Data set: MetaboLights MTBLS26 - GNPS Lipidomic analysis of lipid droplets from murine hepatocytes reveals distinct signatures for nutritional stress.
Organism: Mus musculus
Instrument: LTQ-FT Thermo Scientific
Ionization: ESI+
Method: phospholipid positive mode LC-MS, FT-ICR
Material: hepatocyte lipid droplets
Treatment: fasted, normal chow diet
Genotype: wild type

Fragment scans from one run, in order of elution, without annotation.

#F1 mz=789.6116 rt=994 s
Weak, up to 10%: [187.113]
Medium, 10 to 30%: [185.975]
Strong, 30 to 70%: [184.959]
Very strong, over 70%: [183.982]

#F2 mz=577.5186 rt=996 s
Weak, up to 10%: [135.015, 137.112, 150.986, 163.049, 165.085, 177.073, 264.185]
Medium, 10 to 30%: [149.086, 239.026, 247.169, 321.234, 503.501]
Strong, 30 to 70%: [313.214]
Very strong, over 70%: [265.172]

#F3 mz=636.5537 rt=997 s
Weak, up to 10%: [197.249, 325.282, 340.318, 367.228, 383.215, 466.501, 524.841, 614.826]
Medium, 10 to 30%: [190.169, 264.316, 337.303, 351.242]
Strong, 30 to 70%: [339.319, 617.505, 619.669]
Very strong, over 70%: [601.550]

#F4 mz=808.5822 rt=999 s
Weak, up to 10%: [183.990, 646.497]
Medium, 10 to 30%: [625.424, 628.479]
Very strong, over 70%: [749.388]

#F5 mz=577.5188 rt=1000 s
Weak, up to 10%: [137.020, 150.927, 163.110, 165.067]
Medium, 10 to 30%: [135.087, 148.985, 239.090, 247.144, 264.194, 321.215, 503.388]
Strong, 30 to 70%: [313.187]
Very strong, over 70%: [265.194]

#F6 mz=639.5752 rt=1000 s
Weak, up to 10%: [262.979, 283.341, 285.333, 303.177, 327.279, 371.252, 565.546]
Medium, 10 to 30%: [311.221, 337.171, 338.272, 341.230, 359.173, 383.335, 603.523, 620.614]
Strong, 30 to 70%: [342.363, 621.734]
Very strong, over 70%: [339.285, 340.210, 604.543, 622.486]

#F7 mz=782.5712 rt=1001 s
Weak, up to 10%: [469.400, 590.547, 599.465, 601.334]
Medium, 10 to 30%: [183.888, 604.380, 620.276]
Strong, 30 to 70%: [602.418]
Very strong, over 70%: [723.358]

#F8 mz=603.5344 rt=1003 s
Weak, up to 10%: [150.920, 163.065, 175.063, 177.123, 245.118, 320.313, 323.285, 511.444, 584.466, 585.274]
Medium, 10 to 30%: [149.028, 247.151, 262.185, 263.148, 264.225, 319.221, 321.250, 341.270, 529.406]
Strong, 30 to 70%: [339.269]
Very strong, over 70%: [265.188]

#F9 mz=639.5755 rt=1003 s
Weak, up to 10%: [183.004]
Medium, 10 to 30%: [180.941, 264.271, 280.309, 303.370, 311.186, 338.197, 353.387, 357.912, 365.125, 603.630]
Strong, 30 to 70%: [337.247, 339.240, 340.243, 341.250, 342.319, 383.361, 604.552, 620.486]
Very strong, over 70%: [359.398, 621.487, 622.472]

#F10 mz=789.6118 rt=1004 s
Medium, 10 to 30%: [185.958]
Strong, 30 to 70%: [184.982]
Very strong, over 70%: [183.979]

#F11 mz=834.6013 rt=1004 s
Weak, up to 10%: [341.416, 524.403, 552.447, 656.609, 695.353, 775.841, 776.555, 777.485, 818.468]
Very strong, over 70%: [651.390]

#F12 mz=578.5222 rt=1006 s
Weak, up to 10%: [137.003, 151.018, 153.078, 163.049, 165.114, 191.167, 240.080, 297.238, 322.232, 503.396]
Medium, 10 to 30%: [135.005, 149.032, 239.020, 248.205, 313.202, 314.278, 321.188, 504.396]
Strong, 30 to 70%: [247.188, 266.184]
Very strong, over 70%: [265.178]

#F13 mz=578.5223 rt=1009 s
Weak, up to 10%: [137.094, 151.003, 162.997, 165.054, 221.093, 322.186, 503.494]
Medium, 10 to 30%: [134.977, 149.009, 239.019, 240.090, 247.181, 248.186, 313.234, 314.236, 321.233, 504.459]
Strong, 30 to 70%: [266.178]
Very strong, over 70%: [265.179]

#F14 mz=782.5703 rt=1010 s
Weak, up to 10%: [184.093, 264.135, 311.156, 599.505, 604.664, 627.410]
Medium, 10 to 30%: [620.603]
Strong, 30 to 70%: [602.447]
Very strong, over 70%: [723.309]

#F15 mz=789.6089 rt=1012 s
Medium, 10 to 30%: [185.964]
Strong, 30 to 70%: [184.946]
Very strong, over 70%: [183.956]

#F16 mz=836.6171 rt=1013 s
Weak, up to 10%: [454.101, 539.209, 552.216, 656.572, 738.657, 765.487, 819.682]
Medium, 10 to 30%: [777.372]
Very strong, over 70%: [651.426]

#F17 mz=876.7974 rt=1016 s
Weak, up to 10%: [601.449, 841.654, 858.632]
Medium, 10 to 30%: [575.462, 576.457, 578.468, 579.456, 602.493, 808.588]
Strong, 30 to 70%: [859.566]
Very strong, over 70%: [577.422, 603.479]

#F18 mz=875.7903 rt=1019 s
Weak, up to 10%: [603.516, 604.652]
Medium, 10 to 30%: [577.482, 840.522, 857.658]
Strong, 30 to 70%: [575.510, 576.458, 578.471, 601.467, 858.604]
Very strong, over 70%: [602.435]

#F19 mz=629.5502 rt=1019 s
Weak, up to 10%: [175.135, 203.187, 245.147, 349.303]
Medium, 10 to 30%: [275.201, 280.219, 282.250, 293.327, 319.201, 341.219, 342.221, 347.284, 367.174, 537.530, 598.397, 611.610]
Strong, 30 to 70%: [263.171, 264.244, 555.414, 573.646]
Very strong, over 70%: [262.161, 610.532]

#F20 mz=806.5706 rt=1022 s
Weak, up to 10%: [264.242, 623.572, 651.605, 789.511]
Medium, 10 to 30%: [461.307, 747.457]
Very strong, over 70%: [183.966]

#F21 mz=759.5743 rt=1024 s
Weak, up to 10%: [184.971, 381.189, 501.482]
Medium, 10 to 30%: [700.207, 742.070]
Very strong, over 70%: [184.015]

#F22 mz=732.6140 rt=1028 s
Weak, up to 10%: [489.288, 573.555, 599.715]
Medium, 10 to 30%: [184.110, 435.385, 437.244, 463.452, 697.434]
Strong, 30 to 70%: [571.388]
Very strong, over 70%: [715.501]

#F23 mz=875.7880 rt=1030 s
Weak, up to 10%: [595.383, 604.589, 857.594]
Medium, 10 to 30%: [840.763]
Strong, 30 to 70%: [575.468, 576.482, 577.490, 578.446, 601.438]
Very strong, over 70%: [602.394, 858.607]

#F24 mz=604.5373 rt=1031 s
Weak, up to 10%: [165.113, 177.030, 245.139, 248.188, 282.165, 322.245, 341.270, 530.469, 574.463]
Medium, 10 to 30%: [149.002, 163.025, 247.152, 263.158, 266.149, 319.194, 321.233, 340.291, 529.450]
Strong, 30 to 70%: [339.234, 586.458]
Very strong, over 70%: [264.214, 265.197]

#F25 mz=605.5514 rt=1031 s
Weak, up to 10%: [149.017, 248.177, 267.082, 282.207, 321.211, 339.290, 530.488, 531.479, 574.390]
Medium, 10 to 30%: [247.138, 266.182, 293.193, 340.304, 341.284, 587.490]
Strong, 30 to 70%: [265.212, 586.450]
Very strong, over 70%: [264.199]

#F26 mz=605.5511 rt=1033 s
Weak, up to 10%: [149.017, 247.187, 267.144, 282.177, 293.187, 321.242, 339.299, 341.322, 530.548, 531.497, 574.410]
Medium, 10 to 30%: [266.204, 340.292, 587.452]
Strong, 30 to 70%: [265.185, 586.445]
Very strong, over 70%: [264.209]

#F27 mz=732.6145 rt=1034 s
Weak, up to 10%: [392.181, 433.326, 465.440]
Medium, 10 to 30%: [184.062, 437.169, 461.296, 463.315, 599.443, 697.404]
Strong, 30 to 70%: [435.254, 571.375]
Very strong, over 70%: [715.446]

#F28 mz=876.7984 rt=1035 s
Weak, up to 10%: [575.452, 578.457, 601.371, 808.527, 841.648, 858.764]
Medium, 10 to 30%: [576.475, 579.524, 602.409]
Strong, 30 to 70%: [859.652]
Very strong, over 70%: [577.441, 603.485]

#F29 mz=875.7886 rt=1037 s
Weak, up to 10%: [313.338, 521.454, 574.544, 603.501, 621.511]
Medium, 10 to 30%: [595.403, 604.638, 840.655, 857.736]
Strong, 30 to 70%: [575.450, 577.455, 578.434, 601.459]
Very strong, over 70%: [576.449, 602.433, 858.641]

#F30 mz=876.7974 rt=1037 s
Weak, up to 10%: [601.451]
Medium, 10 to 30%: [575.482, 576.407, 578.499, 579.616, 602.466, 808.512]
Strong, 30 to 70%: [603.435, 859.551]
Very strong, over 70%: [577.433]

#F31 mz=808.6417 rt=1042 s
Weak, up to 10%: [524.455, 792.776]
Medium, 10 to 30%: [526.409, 629.944, 630.616, 648.527, 750.321, 751.374]
Very strong, over 70%: [183.955]

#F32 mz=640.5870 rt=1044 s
Weak, up to 10%: [337.191, 339.184, 359.954]
Medium, 10 to 30%: [341.182, 605.615]
Very strong, over 70%: [622.550]

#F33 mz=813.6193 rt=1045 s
Weak, up to 10%: [632.423, 669.414, 795.513]
Medium, 10 to 30%: [184.986, 628.473]
Very strong, over 70%: [183.958]

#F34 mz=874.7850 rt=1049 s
Weak, up to 10%: [313.242, 647.577, 839.688]
Medium, 10 to 30%: [603.500]
Strong, 30 to 70%: [577.439]
Very strong, over 70%: [575.413, 601.390, 857.595]

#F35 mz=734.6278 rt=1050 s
Weak, up to 10%: [435.308, 439.340, 489.440, 716.615]
Medium, 10 to 30%: [465.421, 699.530]
Strong, 30 to 70%: [437.346, 463.338, 717.490]
Very strong, over 70%: [183.952, 573.428]

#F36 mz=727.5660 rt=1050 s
Weak, up to 10%: [237.071, 241.187, 271.196, 285.234, 311.188, 365.370, 407.284, 454.408, 475.448, 489.474, 521.602, 543.608, 577.451, 603.265, 617.403, 645.247, 671.468, 696.347, 709.625]
Medium, 10 to 30%: [531.581, 695.523]
Very strong, over 70%: [196.951]

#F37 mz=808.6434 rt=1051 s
Weak, up to 10%: [183.988, 749.878, 791.516]
Medium, 10 to 30%: [463.318, 625.404]
Very strong, over 70%: [749.336]

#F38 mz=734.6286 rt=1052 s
Weak, up to 10%: [464.492, 465.421, 491.413, 572.745, 577.729, 633.648]
Medium, 10 to 30%: [437.385, 699.699]
Strong, 30 to 70%: [463.300, 573.486]
Very strong, over 70%: [183.946, 717.475]

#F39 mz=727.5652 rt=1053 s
Weak, up to 10%: [213.150, 215.145, 237.166, 277.202, 285.323, 353.434, 454.369, 517.505, 535.437, 575.606, 577.552, 603.403, 645.470, 671.642, 696.585]
Medium, 10 to 30%: [531.623, 543.423, 695.478, 709.744]
Very strong, over 70%: [196.985]

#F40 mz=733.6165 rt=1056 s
Weak, up to 10%: [184.017, 411.253, 435.306, 436.329, 437.218, 438.338, 462.325, 466.468, 546.420, 571.373, 698.476]
Medium, 10 to 30%: [463.485, 464.399, 572.439, 600.385]
Very strong, over 70%: [716.486]

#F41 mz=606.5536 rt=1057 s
Weak, up to 10%: [148.985, 150.946, 163.037, 165.051, 239.085, 275.225, 294.202, 321.236, 340.313, 349.229, 532.494, 575.451]
Medium, 10 to 30%: [247.154, 266.233, 267.192, 293.189, 341.262, 531.460, 588.485]
Strong, 30 to 70%: [264.229, 587.449]
Very strong, over 70%: [265.190]

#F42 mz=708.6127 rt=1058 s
Weak, up to 10%: [409.257, 439.426, 464.476, 491.380, 519.401, 546.876, 673.403]
Medium, 10 to 30%: [263.112, 465.354, 663.265, 691.363]
Strong, 30 to 70%: [435.263, 437.279, 575.423]
Very strong, over 70%: [411.256, 463.328, 547.418]

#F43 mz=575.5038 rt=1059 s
Weak, up to 10%: [132.960, 177.030, 221.209, 249.232, 252.224]
Medium, 10 to 30%: [135.015, 147.032, 148.999, 161.111, 162.963, 175.043, 189.188, 237.123, 239.022, 265.174, 301.191, 339.216, 501.431]
Strong, 30 to 70%: [245.131, 263.146, 313.174]
Very strong, over 70%: [319.185]

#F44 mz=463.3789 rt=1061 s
Medium, 10 to 30%: [108.922, 118.959, 120.946, 122.982, 133.007, 134.984, 147.013, 149.045, 160.980, 163.038, 175.032, 177.040, 189.062, 201.047, 203.042, 249.113, 301.183, 389.331]
Strong, 30 to 70%: [126.952, 245.195]
Very strong, over 70%: [263.152, 319.175]

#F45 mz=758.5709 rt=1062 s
Weak, up to 10%: [465.366]
Medium, 10 to 30%: [461.317, 463.268, 597.370, 723.671]
Very strong, over 70%: [183.970, 741.486]

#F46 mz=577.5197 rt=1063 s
Weak, up to 10%: [136.980, 150.974, 163.020, 165.086, 177.133, 263.129, 264.162, 319.210, 320.157]
Medium, 10 to 30%: [135.004, 149.013, 247.187, 321.219, 503.513]
Strong, 30 to 70%: [239.062, 313.219]
Very strong, over 70%: [265.174]

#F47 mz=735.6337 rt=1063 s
Weak, up to 10%: [440.359, 462.329, 466.358, 602.553]
Medium, 10 to 30%: [184.044, 437.318, 573.437, 700.571]
Strong, 30 to 70%: [438.294, 463.389, 464.319]
Very strong, over 70%: [574.453, 718.483]

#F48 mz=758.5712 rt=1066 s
Weak, up to 10%: [437.238, 461.249]
Medium, 10 to 30%: [463.324, 597.348]
Very strong, over 70%: [183.958, 741.528]

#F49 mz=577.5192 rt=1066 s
Weak, up to 10%: [134.993, 136.981, 151.089, 163.021, 165.084, 264.103, 319.212, 320.225]
Medium, 10 to 30%: [148.992, 247.159, 313.222, 321.234, 503.426]
Strong, 30 to 70%: [239.024]
Very strong, over 70%: [265.182]

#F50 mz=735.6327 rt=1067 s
Weak, up to 10%: [439.242, 462.281, 466.435, 602.381, 717.956]
Medium, 10 to 30%: [183.930, 437.295, 438.299, 463.366, 573.432, 700.452]
Strong, 30 to 70%: [464.322, 718.492]
Very strong, over 70%: [574.456]

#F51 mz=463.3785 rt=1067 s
Medium, 10 to 30%: [106.921, 108.963, 118.972, 120.960, 123.053, 132.969, 134.981, 136.991, 146.994, 149.025, 160.991, 163.039, 175.054, 177.048, 189.052, 201.034, 301.171, 389.268]
Strong, 30 to 70%: [126.925, 245.150]
Very strong, over 70%: [263.146, 319.213]

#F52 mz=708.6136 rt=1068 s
Weak, up to 10%: [263.270, 409.438, 491.397, 519.481, 663.372]
Medium, 10 to 30%: [465.339, 691.396]
Strong, 30 to 70%: [435.240, 437.302, 575.417]
Very strong, over 70%: [411.267, 463.338, 547.388]

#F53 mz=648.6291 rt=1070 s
Weak, up to 10%: [282.292, 366.285, 384.228]
Medium, 10 to 30%: [264.306, 618.419]
Very strong, over 70%: [630.518]

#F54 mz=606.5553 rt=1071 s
Weak, up to 10%: [149.024, 239.066, 248.195, 267.151, 275.207, 282.243, 294.196, 321.254, 340.365, 342.251, 349.257, 531.475, 575.420]
Medium, 10 to 30%: [247.161, 266.205, 293.198, 341.268, 588.538]
Strong, 30 to 70%: [264.225, 587.466]
Very strong, over 70%: [265.201]

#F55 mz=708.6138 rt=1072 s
Weak, up to 10%: [263.128, 409.222, 439.447, 462.796, 491.425, 519.437, 521.437, 663.422]
Medium, 10 to 30%: [465.427, 691.459]
Strong, 30 to 70%: [435.270, 437.385, 463.302, 575.374]
Very strong, over 70%: [411.301, 547.362]

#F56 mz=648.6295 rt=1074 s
Weak, up to 10%: [384.356]
Medium, 10 to 30%: [264.181, 618.503]
Very strong, over 70%: [630.494]

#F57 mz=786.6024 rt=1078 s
Weak, up to 10%: [439.266, 463.386, 464.352, 599.350, 624.428]
Medium, 10 to 30%: [440.307, 768.538, 769.500]
Very strong, over 70%: [183.985]

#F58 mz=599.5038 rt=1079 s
Weak, up to 10%: [144.965, 146.998, 172.972, 177.057, 185.035, 203.164, 249.106, 507.478]
Medium, 10 to 30%: [149.021, 160.998, 163.023, 175.054, 189.043, 245.156, 317.226, 339.265, 525.448, 543.388]
Strong, 30 to 70%: [263.158, 313.209, 337.188]
Very strong, over 70%: [319.211]

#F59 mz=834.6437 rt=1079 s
Weak, up to 10%: [293.258, 465.409, 515.307, 517.392, 555.422, 567.486, 593.313, 599.460, 777.463, 801.703]
Medium, 10 to 30%: [337.220, 491.393, 539.387, 541.344, 543.421, 569.385, 571.387, 595.326, 597.403, 621.496]
Strong, 30 to 70%: [651.493]
Very strong, over 70%: [819.548]

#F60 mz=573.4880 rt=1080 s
Medium, 10 to 30%: [134.960, 144.990, 146.992, 149.004, 161.055, 162.983, 175.061, 177.035, 245.171, 301.246, 317.220, 339.221, 481.415, 499.324, 517.377]
Strong, 30 to 70%: [219.071, 263.144, 311.170, 313.223, 337.190]
Very strong, over 70%: [237.112, 319.235]

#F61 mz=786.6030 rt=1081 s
Weak, up to 10%: [463.285, 464.333, 599.439, 624.430]
Medium, 10 to 30%: [439.299, 440.364, 768.547, 769.506]
Very strong, over 70%: [183.962]

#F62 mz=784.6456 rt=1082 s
Weak, up to 10%: [227.137, 269.256, 465.498, 489.353, 491.527, 539.206, 543.331, 569.571, 599.326, 725.394, 768.036]
Medium, 10 to 30%: [183.998, 293.239, 311.213, 487.222, 511.361, 597.342, 749.221]
Strong, 30 to 70%: [463.390, 623.462]
Very strong, over 70%: [439.285, 767.414]

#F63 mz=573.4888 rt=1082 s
Medium, 10 to 30%: [134.995, 147.001, 149.103, 161.098, 163.017, 173.078, 175.039, 177.062, 245.170, 293.258, 301.314, 311.190, 317.220, 481.457, 517.409]
Strong, 30 to 70%: [219.125, 313.176, 337.246, 499.362]
Very strong, over 70%: [237.118, 263.103, 319.184]
